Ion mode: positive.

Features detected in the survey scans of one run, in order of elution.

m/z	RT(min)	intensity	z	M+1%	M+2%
671.581	17.17	7.5e1	-	-	-
740.638	17.17	5.4e1	-	-	-
921.742	17.17	3.5e1	-	-	-
439.395	17.18	9.2e1	-	-	-
435.367	17.18	8.3e1	-	-	-
673.544	17.18	6.9e1	-	-	-
661.504	17.18	6.4e1	-	-	-
367.318	17.18	5.7e1	-	-	-
577.385	17.18	5.2e1	-	-	-
215.128	17.18	4.1e1	-	-	-
598.629	17.18	4.0e1	-	-	-
761.572	17.18	3.6e1	-	-	-
596.608	17.19	1.1e2	-	-	-
379.304	17.19	1.0e2	-	-	-
627.538	17.19	1.0e2	-	-	-
553.545	17.19	9.9e1	-	-	-
477.410	17.19	9.8e1	-	-	-
217.106	17.19	9.1e1	-	-	-
530.448	17.19	9.0e1	-	-	-
472.388	17.19	5.0e1	-	-	-
647.580	17.20	9.9e1	-	-	-
540.446	17.20	9.0e1	-	-	-
644.501	17.20	8.6e1	-	-	-
405.314	17.20	8.6e1	-	-	-
567.564	17.20	8.3e1	-	-	-
397.339	17.20	7.6e1	-	-	-
716.559	17.20	6.8e1	-	-	-
358.266	17.20	4.3e1	-	-	-
793.573	17.20	4.2e1	-	-	-
495.456	17.21	1.1e2	-	-	-
569.474	17.21	9.7e1	-	-	-
447.362	17.21	8.9e1	-	-	-
581.578	17.21	8.8e1	-	-	-
660.507	17.21	6.6e1	-	-	-
630.484	17.21	6.4e1	-	-	-
352.308	17.21	4.5e1	-	-	-
533.476	17.22	1.1e2	-	-	-
674.654	17.22	9.9e1	-	-	-
480.445	17.22	9.9e1	-	-	-
393.317	17.22	9.0e1	-	-	-
420.337	17.22	8.7e1	-	-	-
610.192	17.22	8.1e1	-	-	-
498.498	17.22	5.1e1	-	-	-
473.372	17.23	1.1e2	-	-	-
626.559	17.23	1.1e2	-	-	-
701.597	17.23	1.1e2	-	-	-
563.528	17.23	1.0e2	-	-	-
579.561	17.23	1.0e2	-	-	-
640.552	17.23	8.5e1	-	-	-
726.637	17.23	8.1e1	-	-	-
692.703	17.23	5.1e1	-	-	-
789.630	17.23	4.4e1	-	-	-
182.190	17.23	4.3e1	-	-	-
832.643	17.23	3.9e1	-	-	-
425.374	17.23	8.7e1	-	-	-
760.605	17.23	4.9e1	-	-	-
651.664	17.23	4.8e1	-	-	-
369.318	17.23	4.5e1	-	-	-
732.717	17.23	4.3e1	-	-	-
834.644	17.23	3.7e1	-	-	-
676.664	17.24	9.2e1	-	-	-
394.346	17.24	7.4e1	-	-	-
758.603	17.24	4.9e1	-	-	-
229.140	17.24	4.2e1	-	-	-
427.395	17.24	3.1e1	-	-	-
605.568	17.25	1.1e2	-	-	-
537.508	17.25	1.0e2	-	-	-
730.606	17.25	6.6e1	-	-	-
322.297	17.25	6.2e1	-	-	-
716.699	17.25	5.5e1	-	-	-
737.584	17.25	5.5e1	-	-	-
718.579	17.25	5.3e1	-	-	-
702.698	17.25	5.2e1	-	-	-
570.586	17.25	4.4e1	-	-	-
367.320	17.25	4.2e1	-	-	-
423.351	17.26	1.1e2	-	-	-
554.561	17.26	1.0e2	-	-	-
670.584	17.26	1.0e2	-	-	-
633.582	17.26	1.0e2	-	-	-
443.333	17.26	9.6e1	-	-	-
511.493	17.26	9.0e1	-	-	-
642.587	17.26	8.8e1	-	-	-
593.586	17.26	8.1e1	-	-	-
533.370	17.26	6.4e1	-	-	-
640.564	17.27	1.1e2	-	-	-
407.333	17.27	8.6e1	-	-	-
746.577	17.27	7.9e1	-	-	-
660.517	17.27	7.3e1	-	-	-
680.668	17.27	6.6e1	-	-	-
787.637	17.27	4.5e1	-	-	-
743.612	17.27	3.9e1	-	-	-
509.475	17.28	1.0e2	-	-	-
643.552	17.28	9.0e1	-	-	-
575.424	17.28	6.7e1	-	-	-
677.660	17.28	5.8e1	-	-	-
383.331	17.28	5.1e1	-	-	-
729.603	17.28	5.1e1	-	-	-
355.288	17.28	4.6e1	-	-	-
612.179	17.28	4.3e1	-	-	-
382.330	17.28	4.1e1	-	-	-
616.573	17.28	1.1e2	-	-	-
439.389	17.28	8.7e1	-	-	-
490.423	17.28	8.6e1	-	-	-
712.612	17.28	8.1e1	1	73	-
405.318	17.28	7.3e1	-	-	-
688.675	17.28	7.2e1	-	-	-
516.434	17.28	7.0e1	-	-	-
567.475	17.28	6.9e1	-	-	-
474.387	17.28	6.7e1	-	-	-
417.320	17.28	6.0e1	-	-	-
706.718	17.28	5.2e1	-	-	-
706.511	17.28	3.0e1	-	-	-
561.510	17.29	1.1e2	-	-	-
379.309	17.29	1.1e2	-	-	-
399.317	17.29	9.5e1	-	-	-
501.411	17.29	9.4e1	-	-	-
597.506	17.29	8.9e1	-	-	-
567.573	17.29	6.9e1	-	-	-
368.307	17.29	6.5e1	-	-	-
498.500	17.29	4.8e1	-	-	-
480.435	17.30	1.1e2	-	-	-
443.339	17.30	1.1e2	-	-	-
585.492	17.30	1.0e2	-	-	-
633.593	17.30	9.0e1	-	-	-
541.450	17.30	8.1e1	-	-	-
746.567	17.30	7.2e1	-	-	-
659.523	17.30	7.2e1	-	-	-
422.365	17.30	6.9e1	-	-	-
669.565	17.30	6.8e1	-	-	-
397.345	17.30	6.2e1	-	-	-
511.397	17.30	5.6e1	-	-	-
782.671	17.30	4.7e1	-	-	-
461.287	17.30	3.0e1	-	-	-
670.592	17.31	1.1e2	-	-	-
510.498	17.31	9.7e1	-	-	-
627.532	17.31	9.4e1	-	-	-
465.410	17.31	9.3e1	-	-	-
488.408	17.31	7.6e1	-	-	-
716.550	17.31	6.8e1	-	-	-
331.208	17.31	4.3e1	-	-	-
802.616	17.31	3.9e1	-	-	-
559.487	17.32	9.9e1	-	-	-
415.300	17.32	9.4e1	-	-	-
450.396	17.32	8.9e1	-	-	-
641.542	17.32	8.5e1	-	-	-
658.633	17.32	6.9e1	-	-	-
609.625	17.32	5.7e1	-	-	-
291.250	17.32	3.9e1	-	-	-
660.640	17.33	9.6e1	-	-	-
714.593	17.33	7.3e1	-	-	-
358.267	17.33	3.9e1	-	-	-
518.455	17.34	8.9e1	-	-	-
681.506	17.34	7.0e1	-	-	-
394.341	17.34	6.7e1	-	-	-
610.192	17.34	6.4e1	-	-	-
539.427	17.34	6.2e1	-	-	-
707.503	17.34	5.5e1	-	-	-
426.398	17.34	5.1e1	-	-	-
749.540	17.34	4.6e1	-	-	-
680.488	17.34	1.1e2	-	-	-
685.442	17.34	9.1e1	1	46	-
737.564	17.34	7.1e1	-	-	-
486.394	17.34	6.2e1	-	-	-
736.557	17.34	6.2e1	-	-	-
385.296	17.34	5.9e1	-	-	-
551.437	17.34	4.9e1	-	-	-
636.641	17.35	1.1e2	-	-	-
585.504	17.35	1.0e2	-	-	-
451.395	17.35	1.0e2	-	-	-
610.626	17.35	9.0e1	-	-	-
666.582	17.35	5.1e1	-	-	-
718.705	17.35	4.7e1	-	-	-
741.647	17.35	4.3e1	-	-	-
427.391	17.35	3.8e1	-	-	-
577.541	17.36	1.1e2	-	-	-
621.592	17.36	1.0e2	-	-	-
379.305	17.36	9.4e1	-	-	-
568.477	17.36	9.3e1	-	-	-
544.479	17.36	9.3e1	-	-	-
481.442	17.36	9.2e1	-	-	-
569.467	17.36	8.1e1	-	-	-
502.415	17.36	7.5e1	-	-	-
652.676	17.36	7.0e1	-	-	-
533.362	17.36	6.8e1	-	-	-
433.353	17.36	6.0e1	-	-	-
431.324	17.36	5.0e1	-	-	-
434.371	17.36	4.6e1	-	-	-
555.572	17.36	4.2e1	-	-	-
799.656	17.36	4.1e1	-	-	-
517.439	17.37	1.1e2	-	-	-
660.629	17.37	1.0e2	-	-	-
662.656	17.37	1.0e2	-	-	-
664.655	17.37	9.7e1	-	-	-
539.523	17.37	8.0e1	-	-	-
655.569	17.37	7.9e1	-	-	-
582.489	17.37	6.9e1	-	-	-
727.615	17.37	6.5e1	-	-	-
637.656	17.37	5.8e1	-	-	-
531.463	17.38	8.8e1	-	-	-
713.607	17.38	6.7e1	-	-	-
